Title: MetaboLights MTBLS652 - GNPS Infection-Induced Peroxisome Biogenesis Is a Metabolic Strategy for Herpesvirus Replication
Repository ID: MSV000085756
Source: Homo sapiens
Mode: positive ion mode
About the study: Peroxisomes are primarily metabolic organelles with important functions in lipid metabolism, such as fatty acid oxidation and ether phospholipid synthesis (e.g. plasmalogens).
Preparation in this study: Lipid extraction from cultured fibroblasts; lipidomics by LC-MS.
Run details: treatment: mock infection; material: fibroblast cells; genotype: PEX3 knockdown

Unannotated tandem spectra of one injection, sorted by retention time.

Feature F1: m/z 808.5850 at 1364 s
356.898	69
455.152	90
478.129	241
496.032	108
501.708	44
504.070	313
506.108	368
522.216	474
524.081	999
526.388	649
542.302	165
544.156	223
548.315	49
550.918	39
551.960	137
552.464	147
554.533	34
570.127	189
618.588	53
623.195	89
623.765	117
624.400	239
624.909	124
625.475	332
652.189	48
666.202	49
667.464	67
672.532	46
675.415	63
690.076	105
747.116	50
748.094	927
748.730	427
749.428	622
789.361	85
790.459	118

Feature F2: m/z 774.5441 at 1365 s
292.194	95
385.116	219
390.121	999
756.232	102

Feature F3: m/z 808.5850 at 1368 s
313.278	28
337.110	24
358.951	24
360.872	23
407.444	20
478.237	123
496.173	146
504.187	196
506.129	254
522.228	508
524.281	999
526.285	256
542.104	81
542.668	46
544.428	49
552.225	238
570.151	89
577.666	46
623.087	115
624.396	48
625.256	232
666.915	83
721.218	21
747.927	497
748.432	459
749.178	639
765.637	45
789.379	93
790.350	74

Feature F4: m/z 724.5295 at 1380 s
266.132	155
361.129	174
362.143	24
364.107	999
390.269	44
706.454	79

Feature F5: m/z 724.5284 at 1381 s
266.145	112
269.107	21
361.097	224
364.102	999
390.183	50
583.089	22
706.416	68

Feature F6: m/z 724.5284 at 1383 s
266.236	105
361.120	166
364.109	999
390.104	50
706.275	93

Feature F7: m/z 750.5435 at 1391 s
292.189	70
361.089	146
364.099	52
365.158	52
366.249	23
390.098	999
609.195	205
732.193	90

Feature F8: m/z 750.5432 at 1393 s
292.171	71
361.115	168
364.075	27
365.097	31
366.207	21
390.108	999
609.187	138
732.165	101

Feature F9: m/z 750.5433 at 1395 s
292.172	70
361.106	145
364.148	27
390.113	999
609.150	105
732.274	97

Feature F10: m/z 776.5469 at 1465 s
292.164	94
387.133	291
390.110	999
416.134	78
591.262	960
635.094	38
733.053	28
758.265	126

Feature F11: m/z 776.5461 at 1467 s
292.163	58
387.130	203
390.128	639
416.260	50
591.272	999
635.182	27
758.278	58

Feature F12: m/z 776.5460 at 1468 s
292.228	71
387.152	241
390.140	873
416.098	69
591.272	999
635.164	33
758.251	95

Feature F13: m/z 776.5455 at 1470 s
292.245	66
387.088	224
390.112	765
416.131	100
591.278	999
635.198	26
758.203	97

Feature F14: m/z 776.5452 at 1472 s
292.169	51
387.091	206
390.120	734
416.130	99
591.277	999
635.152	32
758.254	61

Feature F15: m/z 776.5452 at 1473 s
292.247	84
361.132	27
364.253	63
386.654	59
387.268	237
390.150	999
416.192	206
591.266	950
591.786	69
635.310	28
733.245	66
758.174	132

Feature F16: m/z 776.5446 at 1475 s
266.282	40
387.261	176
390.163	834
416.345	221
418.326	45
510.285	27
591.331	999
626.949	38
635.264	95
696.545	27
717.424	54
746.811	53
758.198	136
758.706	34

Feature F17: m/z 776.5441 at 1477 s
292.201	107
361.242	27
363.863	36
364.438	72
387.280	147
390.112	711
416.289	160
591.331	999
635.309	60
733.174	28
754.412	31
758.232	88

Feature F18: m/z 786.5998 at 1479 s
304.994	63
478.421	110
486.948	25
496.988	37
504.110	999
522.272	464
529.105	161
529.904	77
603.320	59
644.315	66
726.044	28
727.181	44

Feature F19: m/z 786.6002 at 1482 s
367.244	21
436.201	25
436.895	77
476.142	48
478.383	85
501.144	24
504.221	893
518.357	21
522.124	999
522.768	26
526.315	88
603.364	276
724.466	22
726.332	99
768.782	22

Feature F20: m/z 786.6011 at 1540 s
478.274	67
496.388	35
504.201	999
522.052	598
603.221	127

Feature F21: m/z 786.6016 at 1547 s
456.443	27
478.240	36
503.517	40
504.215	999
522.206	646
530.164	47
548.344	103
603.407	75

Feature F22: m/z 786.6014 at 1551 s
445.130	57
476.060	21
478.116	37
504.204	999
504.763	21
506.510	21
522.143	897
524.029	24
530.345	72
547.673	41
548.201	42
602.608	28
603.240	110
739.301	24

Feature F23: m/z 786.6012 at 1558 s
419.026	23
448.086	68
475.925	20
478.106	40
502.280	43
504.122	999
506.386	21
518.002	22
521.781	149
522.282	608
524.341	47
530.151	73
548.441	40
603.420	87
727.003	26

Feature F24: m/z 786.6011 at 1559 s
476.211	41
478.096	42
496.455	46
502.176	45
504.144	999
522.203	586
524.227	47
530.198	44
548.142	190
603.284	125

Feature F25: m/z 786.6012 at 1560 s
249.176	27
448.031	34
478.228	135
494.060	34
502.312	158
504.164	909
506.170	105
520.005	22
520.952	61
522.173	999
524.117	109
529.920	34
530.524	73
548.096	91
550.145	31
601.343	35
603.226	126
603.798	44
645.258	43

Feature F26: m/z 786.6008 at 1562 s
441.021	21
478.219	155
502.184	154
504.246	999
506.095	88
522.166	686
523.997	38
530.184	133
532.307	32
548.193	65
602.983	22
603.540	111
605.155	41
645.704	24
686.806	34
723.416	24

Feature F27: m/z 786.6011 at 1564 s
476.222	32
478.146	222
502.163	174
504.194	999
506.410	57
519.955	32
522.148	603
524.281	140
530.081	85
548.143	229
603.229	104
603.771	37
725.180	20

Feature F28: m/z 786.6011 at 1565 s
445.150	20
447.691	40
478.206	164
495.851	32
502.188	207
504.208	999
506.300	135
520.368	24
522.235	402
524.321	296
530.039	78
548.123	98
589.462	25
603.348	87

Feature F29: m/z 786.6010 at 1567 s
438.924	57
445.334	87
461.013	50
476.355	45
478.142	208
496.127	98
502.226	473
504.139	999
506.295	158
522.282	799
524.153	556
530.169	116
532.450	31
548.350	310
603.246	179
644.298	38
645.505	39

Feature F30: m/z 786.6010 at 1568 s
393.839	23
476.375	43
477.934	190
478.567	92
495.792	41
496.310	21
502.178	475
504.103	999
506.209	154
522.149	883
524.247	302
530.286	109
532.497	112
547.536	24
548.143	228
602.567	59
603.316	141
740.287	38
769.590	50

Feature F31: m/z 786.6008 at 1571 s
476.335	38
478.100	300
496.357	92
501.993	328
502.784	59
504.299	999
506.143	237
506.715	27
520.232	44
522.136	697
522.678	27
524.309	229
530.213	198
548.246	91
603.206	164
645.158	95
741.379	117
743.146	52

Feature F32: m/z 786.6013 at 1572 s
478.397	67
496.229	45
502.165	349
504.151	999
506.206	69
520.085	33
521.472	25
522.204	305
524.310	177
530.126	91
530.632	37
548.308	172
602.966	29
726.439	39
775.276	21

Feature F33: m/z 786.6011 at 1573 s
339.292	20
445.046	129
476.419	26
478.244	444
502.297	609
504.157	999
506.280	284
520.357	63
522.121	618
522.689	25
523.474	39
524.190	479
529.513	27
530.201	78
531.989	29
533.166	22
548.276	313
603.345	275
623.193	40
658.233	25
726.141	29
767.312	28
768.294	66

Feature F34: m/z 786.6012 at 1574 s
478.220	178
496.162	115
502.108	310
504.233	999
506.244	288
521.652	42
522.183	587
524.184	207
530.232	69
547.842	51
548.482	58
550.272	57
603.240	217
628.513	25
740.200	28

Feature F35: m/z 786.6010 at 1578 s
419.307	31
476.261	52
478.270	305
496.281	177
502.189	204
503.510	112
504.154	999
506.144	129
522.189	536
524.217	285
530.304	116
548.205	279
603.082	164
643.085	25
645.006	29
768.630	27

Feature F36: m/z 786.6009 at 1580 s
477.996	417
489.903	67
495.779	98
496.319	25
502.133	442
504.130	856
506.201	436
522.169	999
524.176	252
529.799	93
530.342	141
547.946	96
548.477	76
601.380	28
602.669	40
603.229	310
603.789	51
644.407	34

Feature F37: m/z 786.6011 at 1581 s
443.181	22
446.028	22
450.269	80
476.002	62
478.182	397
496.194	40
502.181	627
504.179	999
506.215	209
520.150	97
522.166	924
524.171	509
530.038	216
530.632	52
532.197	26
548.167	164
601.084	67
603.143	280
699.053	53
768.935	66

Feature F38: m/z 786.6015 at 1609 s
291.356	65
476.235	24
478.161	350
493.855	55
502.097	652
504.202	979
506.306	339
520.191	31
522.087	475
522.682	51
524.184	999
530.375	73
548.241	107
550.453	32
603.344	111
645.184	73
705.760	30
727.147	261
751.006	25

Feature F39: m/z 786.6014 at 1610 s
375.272	33
447.725	20
478.057	130
495.981	85
501.370	29
502.211	719
504.217	808
505.591	36
506.216	255
520.240	162
522.250	288
523.432	39
524.221	999
530.257	78
531.969	32
603.237	150
638.022	42
767.219	20
768.992	39

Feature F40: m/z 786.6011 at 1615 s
355.172	31
368.988	61
414.118	21
445.128	64
447.923	28
477.859	68
478.369	89
486.316	52
496.509	37
502.155	463
504.288	999
506.193	427
522.213	670
524.189	849
530.305	54
548.169	33
601.196	33
603.592	180
644.367	71
743.061	80
751.475	36
768.401	47
